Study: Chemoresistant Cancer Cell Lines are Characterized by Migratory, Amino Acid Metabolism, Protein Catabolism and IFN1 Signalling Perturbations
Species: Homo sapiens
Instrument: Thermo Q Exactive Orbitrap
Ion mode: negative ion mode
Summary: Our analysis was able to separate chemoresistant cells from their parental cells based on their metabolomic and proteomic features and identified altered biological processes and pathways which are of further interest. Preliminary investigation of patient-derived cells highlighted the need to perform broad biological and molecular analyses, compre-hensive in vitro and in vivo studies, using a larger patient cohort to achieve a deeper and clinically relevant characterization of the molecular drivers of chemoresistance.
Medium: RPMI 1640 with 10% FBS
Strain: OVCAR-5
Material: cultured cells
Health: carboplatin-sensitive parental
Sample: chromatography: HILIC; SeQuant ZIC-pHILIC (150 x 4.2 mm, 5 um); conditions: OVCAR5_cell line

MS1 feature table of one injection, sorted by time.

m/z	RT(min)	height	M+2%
253.028	23.24	2.7e5	-
131.082	23.26	2.5e6	-
183.112	23.27	5.5e5	-
174.101	23.27	3.9e5	-
173.119	23.27	2.4e5	-
293.063	23.35	3.3e5	-
94.993	23.43	4.3e5	-
96.969	23.47	2.4e6	-
100.985	23.47	6.5e5	-
90.971	23.52	4.1e5	-
105.936	23.66	6.3e5	-
153.067	23.68	3.4e5	-
90.971	23.69	3.9e5	-
96.969	23.83	2.3e6	-
100.985	23.83	6.7e5	-
94.993	23.90	5.0e5	-
90.971	23.90	4.5e5	-
214.798	23.96	6.9e5	-
212.800	23.96	4.7e5	-
90.971	23.99	3.9e5	-
96.969	24.09	2.1e6	-
236.759	24.13	1.3e6	-
100.985	24.13	6.2e5	-
332.659	24.13	4.8e5	-
90.971	24.13	4.4e5	-
238.756	24.15	2.5e5	-
330.662	24.23	4.5e5	-
105.936	24.47	5.5e5	-
96.969	24.48	2.0e6	-
334.657	24.58	3.4e5	-
90.971	24.61	4.4e5	-
96.969	24.78	1.9e6	-
90.971	24.88	4.1e5	-
105.936	24.97	5.1e5	-
96.969	24.99	1.9e6	-
94.993	25.11	5.9e5	-
105.936	25.19	4.8e5	-
90.971	25.39	4.5e5	-
105.936	25.46	4.9e5	-
105.936	25.58	5.1e5	-
